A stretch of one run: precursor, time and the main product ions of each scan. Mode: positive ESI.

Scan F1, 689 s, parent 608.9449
[115.1101] 35
[117.0891] 33
[173.1535] 100
[185.1375] 25

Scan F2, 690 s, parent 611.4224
[115.1092] 1
[117.0926] 1
[173.1521] 2
[174.1568] 1
[231.1950] 1
[283.2647] 1
[608.5167] 1
[609.5257] 1
[611.4226] 100

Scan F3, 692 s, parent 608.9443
[115.1106] 31
[173.1524] 100
[354.3381] 48

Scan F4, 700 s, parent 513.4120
[511.3954] 28
[513.4112] 100

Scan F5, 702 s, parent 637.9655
[173.1531] 100
[255.2337] 42
[339.3224] 71
[429.2816] 37
[634.5458] 85
[635.5607] 46

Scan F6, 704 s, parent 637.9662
[115.1115] 27
[117.0899] 29
[173.1526] 100
[185.1306] 25
[214.1551] 19
[283.2611] 22
[634.5402] 35
[635.4814] 30
[635.5447] 31

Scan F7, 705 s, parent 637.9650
[115.1103] 22
[117.0902] 13
[173.1532] 100
[174.1549] 14
[231.1945] 23
[233.1752] 15
[369.2592] 18
[429.2794] 14
[445.3076] 13
[634.5527] 18
[635.5433] 13

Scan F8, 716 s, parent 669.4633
[666.5701] 6
[667.5529] 8
[669.4631] 100

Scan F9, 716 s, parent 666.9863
[665.5668] 100
[666.5703] 42

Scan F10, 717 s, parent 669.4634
[173.1531] 6
[174.1564] 2
[666.5735] 3
[667.5615] 2
[669.4636] 100

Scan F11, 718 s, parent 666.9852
[173.1514] 100
[174.1555] 34
[185.1318] 31

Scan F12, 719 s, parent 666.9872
[115.1122] 39
[117.0920] 12
[173.1523] 100
[174.1576] 16
[185.1325] 19
[231.1969] 16
[233.1725] 19
[289.2353] 15
[311.2144] 13
[371.2403] 18
[429.2785] 14

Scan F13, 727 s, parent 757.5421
[227.2013] 7
[228.2057] 5
[757.5406] 100

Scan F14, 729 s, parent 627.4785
[404.1231] 9
[516.2500] 6
[517.2490] 6
[624.5192] 7
[627.4789] 100

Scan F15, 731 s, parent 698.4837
[173.1507] 5
[698.4832] 100

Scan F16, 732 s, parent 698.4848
[115.1137] 5
[173.1518] 4
[698.4854] 100

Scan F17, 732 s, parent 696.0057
[173.1539] 100
[231.1934] 53
[369.2640] 48

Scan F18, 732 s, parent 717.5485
[669.4025] 5
[714.5194] 9
[715.5181] 6
[717.5470] 100

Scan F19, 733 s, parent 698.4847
[115.1103] 3
[117.0886] 2
[173.1516] 5
[698.4855] 100

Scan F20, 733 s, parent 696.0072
[115.1113] 64
[117.0919] 40
[173.1531] 100
[174.1537] 52
[185.1353] 65
[214.1557] 63
[231.1937] 63
[289.2342] 44

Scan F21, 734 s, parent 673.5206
[669.4877] 3
[669.9656] 3
[670.4930] 30
[671.4955] 12
[673.5201] 100

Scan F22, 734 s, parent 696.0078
[115.1112] 63
[117.0897] 30
[173.1535] 100
[231.1922] 44
[311.2196] 21
[371.2397] 27
[427.3069] 21
[429.2786] 33

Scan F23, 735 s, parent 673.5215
[669.4858] 5
[669.9502] 4
[670.4941] 21
[671.4927] 12
[673.5190] 100

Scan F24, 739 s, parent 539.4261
[471.3443] 4
[539.4262] 100

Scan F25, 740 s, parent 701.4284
[283.2628] 10
[311.2930] 9
[698.4858] 100
[698.9883] 83
[699.4885] 62
[701.4266] 16

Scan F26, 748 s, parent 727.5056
[173.1533] 7
[185.1321] 3
[309.2776] 5
[685.4388] 3
[725.5864] 15
[727.5051] 100

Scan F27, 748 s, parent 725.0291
[115.1127] 88
[117.0907] 44
[173.1523] 100
[174.1568] 42
[214.1574] 40
[231.1932] 58
[685.4351] 42

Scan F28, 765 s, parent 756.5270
[173.1525] 9
[174.1602] 4
[756.5267] 100

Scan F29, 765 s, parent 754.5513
[173.1530] 100
[231.1925] 58

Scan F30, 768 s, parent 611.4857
[283.2659] 5
[611.4872] 100

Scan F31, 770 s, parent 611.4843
[283.2636] 7
[609.4576] 4
[611.4857] 100

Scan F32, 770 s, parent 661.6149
[283.2613] 100
[284.2640] 11
[311.2939] 94
[312.2965] 15

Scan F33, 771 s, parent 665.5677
[283.2665] 2
[665.5685] 100

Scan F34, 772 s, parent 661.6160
[269.2493] 11
[283.2619] 71
[284.2668] 26
[309.2773] 11
[311.2934] 100
[312.2969] 38

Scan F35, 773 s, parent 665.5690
[311.2942] 2
[665.5695] 100

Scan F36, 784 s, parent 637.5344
[283.2626] 8
[309.2758] 5
[637.5350] 100

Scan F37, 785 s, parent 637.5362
[283.2620] 7
[637.5375] 100

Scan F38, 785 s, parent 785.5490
[173.1537] 13
[185.1338] 7
[785.5491] 100

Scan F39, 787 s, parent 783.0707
[173.1532] 100
[174.1589] 38
[185.1329] 35
[214.1549] 25
[231.1920] 22

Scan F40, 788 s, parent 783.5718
[115.1124] 100
[173.1536] 95
[185.1323] 45
[214.1542] 37

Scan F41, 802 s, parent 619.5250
[283.2590] 21
[284.2686] 15
[311.2916] 29
[619.5244] 100

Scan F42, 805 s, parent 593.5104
[593.5110] 100

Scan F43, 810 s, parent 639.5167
[283.2620] 7
[309.2795] 11
[311.2900] 8
[639.5142] 100

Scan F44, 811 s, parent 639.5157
[283.2616] 5
[309.2769] 4
[311.2950] 3
[639.5168] 100

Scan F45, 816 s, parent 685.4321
[553.3277] 5
[685.4318] 100

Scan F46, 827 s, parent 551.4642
[549.6103] 3
[551.4636] 100

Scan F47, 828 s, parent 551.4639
[548.6158] 2
[551.4634] 100

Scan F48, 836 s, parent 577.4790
[577.4801] 100

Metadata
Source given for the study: Homo sapiens
Acquired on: maXis
Preparation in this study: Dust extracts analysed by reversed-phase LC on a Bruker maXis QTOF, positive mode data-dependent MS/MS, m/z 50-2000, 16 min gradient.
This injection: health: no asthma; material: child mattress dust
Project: Mattress Dust
